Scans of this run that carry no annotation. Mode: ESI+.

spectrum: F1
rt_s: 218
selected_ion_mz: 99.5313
Mz: [77.9995,79.0174,80.9889,88.0243,97.0272]
height: [566,547,732,999,89]

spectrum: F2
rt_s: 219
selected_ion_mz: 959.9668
Mz: [201.1197,217.0432,359.1256,386.9979,387.0245,438.3897,448.8072,530.9644,583.6512,614.2486,625.8723,657.9641,671.9428,738.9958,775.8604,796.2253,846.8326,888.7261,890.6885,900.1437,930.8705,934.1469,958.0005,959.9769]
height: [224,188,141,166,175,63,219,127,124,202,158,83,119,344,205,224,173,261,107,141,100,195,97,999]

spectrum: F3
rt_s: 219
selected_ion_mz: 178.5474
Mz: [105.0723,113.9621,132.0848,133.0609,133.9801,143.9925,144.0049,162.1001,163.1139,170.9636]
height: [406,318,556,607,541,397,500,243,999,257]

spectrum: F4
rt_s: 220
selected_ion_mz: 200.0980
Mz: [106.9996,145.0968,177.9791,191.0963]
height: [732,706,999,697]

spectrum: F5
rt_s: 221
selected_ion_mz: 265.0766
Mz: [152.0025,167.0233,173.0066,201.1013,207.0795,207.1022,219.0953,229.0599,237.0775,247.0670,247.2560,250.1501,255.0990,263.1281,265.0742]
height: [134,203,125,196,159,299,130,105,40,94,161,140,211,153,999]

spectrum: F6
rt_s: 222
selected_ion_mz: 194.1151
Mz: [158.9845,174.9743,175.0292,176.0728,176.9811,179.1053,194.1147]
height: [170,779,167,102,999,291,779]

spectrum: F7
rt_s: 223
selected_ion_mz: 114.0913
Mz: [96.0430,114.0926]
height: [18,999]

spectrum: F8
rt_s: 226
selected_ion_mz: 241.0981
Mz: [155.0038,157.9942,172.9912,174.8543,181.0813,185.9028,220.0858,225.0892,230.0834,241.0975]
height: [38,175,233,79,48,159,158,129,131,999]

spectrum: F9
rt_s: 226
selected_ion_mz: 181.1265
Mz: [75.0248,97.9686,103.0751,110.0694,135.0904,150.0158,163.1153,181.1255]
height: [136,113,87,153,144,175,999,456]

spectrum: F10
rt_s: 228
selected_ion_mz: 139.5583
Mz: [84.9582,94.0666,102.9696,111.0376,120.9795]
height: [315,140,999,116,460]

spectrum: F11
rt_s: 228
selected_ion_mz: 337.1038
Mz: [201.0326,216.9869,219.0700,226.1809,243.1454,247.1109,251.9280,255.1034,263.0114,291.0855,297.2352,299.1963,302.8763,315.9191,318.9158,318.9789,319.1558,324.9936,325.0217,335.1883,335.2226,337.1030]
height: [137,165,103,161,176,75,122,139,142,111,126,111,124,137,146,37,92,62,52,101,126,999]

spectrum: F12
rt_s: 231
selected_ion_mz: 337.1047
Mz: [101.0570,163.1476,181.0820,253.0823,263.0704,264.0928,293.0338,318.1531,319.1667,321.2165,323.0788,335.1869,335.2229,337.1016]
height: [197,225,181,160,152,178,192,134,152,52,131,178,190,999]

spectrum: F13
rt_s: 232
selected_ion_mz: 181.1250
Mz: [93.0352,113.9646,141.9554,161.9701,163.1114,164.1192,165.1134,177.0432]
height: [138,136,210,179,999,287,98,220]

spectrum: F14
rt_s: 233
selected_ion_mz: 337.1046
Mz: [143.1079,150.9762,151.0985,179.1053,223.1299,223.1984,224.9973,259.8999,267.1645,275.1273,278.1458,280.1449,291.1097,302.9707,308.1434,314.0431,315.0806,326.9161,333.0714,335.2163,337.1057]
height: [201,218,232,147,168,52,223,161,170,223,189,168,142,215,194,133,168,178,237,348,999]

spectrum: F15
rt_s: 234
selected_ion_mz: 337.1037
Mz: [124.0378,203.0145,207.1385,251.9072,254.7889,271.0970,291.1100,311.1450,314.9321,317.1734,317.2130,318.0604,319.1027,335.2154,335.2561,337.1043]
height: [117,96,138,143,62,109,101,49,110,106,99,118,95,101,114,999]

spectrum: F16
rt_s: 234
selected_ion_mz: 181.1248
Mz: [159.0675,159.9661,162.0094,163.0749,163.1151,164.1194,165.0035,177.9728,181.1251]
height: [151,153,149,259,999,158,169,81,486]

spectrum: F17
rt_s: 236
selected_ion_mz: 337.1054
Mz: [125.0625,171.0613,206.9317,208.9837,221.1527,238.8899,257.0589,283.1036,288.8415,298.0497,310.9072,319.2039,335.2124,335.2715,335.3340,337.1048]
height: [147,221,213,199,240,134,276,205,46,273,158,172,562,177,98,999]

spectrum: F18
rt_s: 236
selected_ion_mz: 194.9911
Mz: [176.9846,177.9864,194.9930]
height: [652,147,999]

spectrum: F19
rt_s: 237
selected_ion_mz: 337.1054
Mz: [189.0104,225.0062,232.0216,236.9831,237.1049,239.2363,251.1409,255.0968,256.8907,259.1234,282.9994,301.1991,301.7222,302.0591,313.0670,319.1371,319.2831,335.2265,337.1038]
height: [165,184,186,186,71,109,129,96,154,152,287,101,96,32,101,114,169,232,999]

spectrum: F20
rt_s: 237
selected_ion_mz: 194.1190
Mz: [156.9498,156.9657,163.9643,165.0798,169.0386,174.9719,176.9789,194.1206]
height: [128,203,182,259,219,211,999,518]

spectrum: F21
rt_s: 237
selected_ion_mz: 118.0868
Mz: [100.9578,118.0869]
height: [161,999]

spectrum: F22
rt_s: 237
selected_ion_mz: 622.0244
Mz: [155.0173,161.0415,212.0952,213.0917,245.9323,254.9238,265.0924,274.9242,277.1459,288.8487,308.1823,325.9582,342.8298,351.9529,377.9417,438.9273,443.8658,464.8899,470.2018,477.9845,506.1369,512.9651,516.9977,518.9845,521.1340,525.2293,539.9944,550.0549,558.0037,575.0164,589.9753,594.9952,597.0916,602.0320,602.1038,622.0299]
height: [73,93,125,87,106,71,64,79,100,81,108,75,67,83,63,69,91,59,58,64,68,68,106,62,57,80,124,82,75,104,59,59,61,68,74,999]

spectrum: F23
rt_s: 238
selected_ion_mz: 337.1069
Mz: [151.0908,194.0887,197.9906,207.0347,212.9071,243.9032,249.1455,258.1557,274.8832,278.9389,279.1600,317.1320,320.1284,331.0768,335.2185,337.1044]
height: [23,87,88,45,93,57,78,35,63,34,44,52,53,77,246,999]

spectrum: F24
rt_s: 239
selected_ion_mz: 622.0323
Mz: [164.9868,167.9373,183.9545,204.9709,220.0339,245.0242,265.9488,269.9514,325.0138,332.9394,345.0565,349.9709,367.0023,373.9525,401.0179,414.9689,451.0269,455.9788,464.9729,470.8229,475.9924,476.8958,477.9912,494.9971,512.8607,519.8253,539.9931,541.0361,555.1088,556.9774,582.0308,604.9771,605.0270,605.2020,620.0967,622.0271]
height: [57,72,109,70,52,68,57,59,65,49,65,134,56,52,54,69,55,81,54,95,56,55,68,54,56,72,61,86,62,54,65,61,55,72,54,999]

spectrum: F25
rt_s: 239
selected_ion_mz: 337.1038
Mz: [112.9941,238.9962,240.1038,253.0649,277.2164,279.1388,283.0999,300.9999,308.1127,320.0970,335.1348,335.2240,337.1046]
height: [102,58,68,52,62,84,68,71,23,53,64,319,999]

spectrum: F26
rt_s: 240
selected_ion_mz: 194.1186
Mz: [97.9937,109.1004,130.9954,135.0557,140.9596,174.9664,175.9970,176.9806,194.1203]
height: [186,178,169,46,128,67,176,999,562]

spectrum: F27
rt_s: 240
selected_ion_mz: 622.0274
Mz: [219.1003,274.9407,275.0878,285.1424,291.9760,304.3416,314.8412,326.9804,331.9507,350.0520,350.9724,352.9134,370.8648,375.9164,376.9948,383.3001,431.0167,438.0423,446.8617,475.9914,478.9136,479.9115,481.8082,503.9424,554.0559,558.0341,558.9584,559.0554,565.0530,572.9918,579.9724,602.0013,603.0020,622.0268]
height: [69,55,90,71,76,87,25,112,77,79,44,93,86,96,74,88,89,79,92,41,69,97,27,78,47,58,31,76,61,53,34,48,57,999]

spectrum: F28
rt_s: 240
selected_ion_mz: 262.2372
Mz: [171.0312,175.1494,188.0347,214.2167,214.2686,215.2203,223.1376,243.0956,245.1955,256.9881,262.2377]
height: [106,78,143,232,28,136,100,107,77,69,999]

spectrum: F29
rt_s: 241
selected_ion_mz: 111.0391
Mz: [75.9448,79.0177,87.0053,88.0218]
height: [471,999,696,873]

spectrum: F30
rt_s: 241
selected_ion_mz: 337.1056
Mz: [158.9849,179.0134,205.0414,207.0189,214.0850,235.1477,249.1022,251.1598,254.8916,256.9284,257.0897,293.7031,297.1289,310.9934,316.9827,318.9397,319.1260,328.9294,335.1886,335.2159,337.1007]
height: [229,268,171,187,179,58,116,276,152,221,221,39,118,184,208,187,200,108,271,494,999]

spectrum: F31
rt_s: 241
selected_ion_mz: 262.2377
Mz: [101.0593,151.0066,164.0820,201.0771,214.2186,226.9570,235.9372,244.2180,245.1131,255.0194,262.2360]
height: [93,106,113,77,110,32,135,68,112,130,999]

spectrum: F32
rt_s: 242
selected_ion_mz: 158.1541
Mz: [102.0886,134.0080,142.9842,158.1514]
height: [167,60,128,999]

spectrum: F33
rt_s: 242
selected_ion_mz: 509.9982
Mz: [185.0090,185.9465,203.9217,232.9256,238.9529,245.9370,265.0224,266.9512,269.0035,289.1630,291.0884,296.9938,297.0917,302.9701,314.2060,323.7440,327.9940,366.8576,378.1868,396.9680,404.4781,412.1190,433.9524,454.2892,460.4778,478.0496,480.4791,490.0134,490.9828,491.5620,498.4978,500.0145,504.8351,507.1460,507.5000,507.6791]
height: [189,218,337,357,301,225,248,175,96,165,182,222,182,288,175,377,324,298,99,397,228,291,165,225,251,112,357,195,189,318,311,136,222,182,999,374]

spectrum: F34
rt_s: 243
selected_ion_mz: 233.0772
Mz: [101.0586,179.0071,198.9326,215.1647,216.9361,220.9916,221.1362,228.9563,233.0802]
height: [223,312,198,303,253,72,53,156,999]

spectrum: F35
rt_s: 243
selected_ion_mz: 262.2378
Mz: [118.0846,203.0959,208.0623,214.2131,239.1458,241.9972,243.0970,262.2368]
height: [130,78,54,203,75,109,66,999]

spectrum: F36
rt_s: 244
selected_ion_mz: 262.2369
Mz: [143.1461,145.0593,171.0175,173.0051,203.1066,214.2154,217.1991,226.1793,243.0209,244.2217,244.9944,245.1726,259.0428,262.2382]
height: [90,73,88,48,84,82,135,124,87,85,77,149,77,999]

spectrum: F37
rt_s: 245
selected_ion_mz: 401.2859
Mz: [124.0790,136.0849,229.0780,238.9962,240.9968,281.1257,285.1703,315.1510,327.0906,337.0154,351.1933,358.8434,358.9250,359.2032,387.0344,399.1981,399.2540,401.2836]
height: [66,121,239,220,191,79,178,189,87,199,275,228,126,94,215,178,496,999]

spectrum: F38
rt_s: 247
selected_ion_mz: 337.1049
Mz: [109.0279,165.0856,166.0572,181.0257,220.1708,254.8670,277.1769,313.0490,313.1424,318.8936,319.2196,323.8715,335.2180,337.1044]
height: [150,133,96,118,157,98,113,87,57,81,111,66,249,999]

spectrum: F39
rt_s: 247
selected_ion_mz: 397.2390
Mz: [136.9193,145.0156,145.1236,223.1311,241.1526,245.0098,256.1129,265.1936,274.8870,281.8961,292.8557,321.9870,360.3509,363.0245,376.8896,377.0445,377.2132,380.2301,387.0334,395.2237,397.2359]
height: [183,253,155,183,153,153,178,153,240,213,243,180,95,240,158,183,198,150,215,999,794]

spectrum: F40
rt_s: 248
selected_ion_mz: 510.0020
Mz: [144.0355,243.0530,243.1236,246.9231,268.1570,287.0093,289.0097,294.0760,308.9133,314.8788,320.9255,327.1865,334.8613,339.9881,341.9331,342.9190,343.1963,356.8150,363.1263,393.0530,423.2153,440.9860,445.0179,448.9974,451.4869,453.9470,454.9387,472.8086,483.3872,485.0049,494.9987,495.0827,498.4965,500.0016,507.4926,509.9977]
height: [474,361,428,311,243,302,218,210,281,374,218,319,319,441,294,273,126,390,294,386,315,239,290,281,432,294,248,88,76,403,222,189,793,558,999,210]

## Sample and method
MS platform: maXis
Method: C18 reverse phase, ESI positive, maXis
Run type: blank
Study: Shiseido skin samples
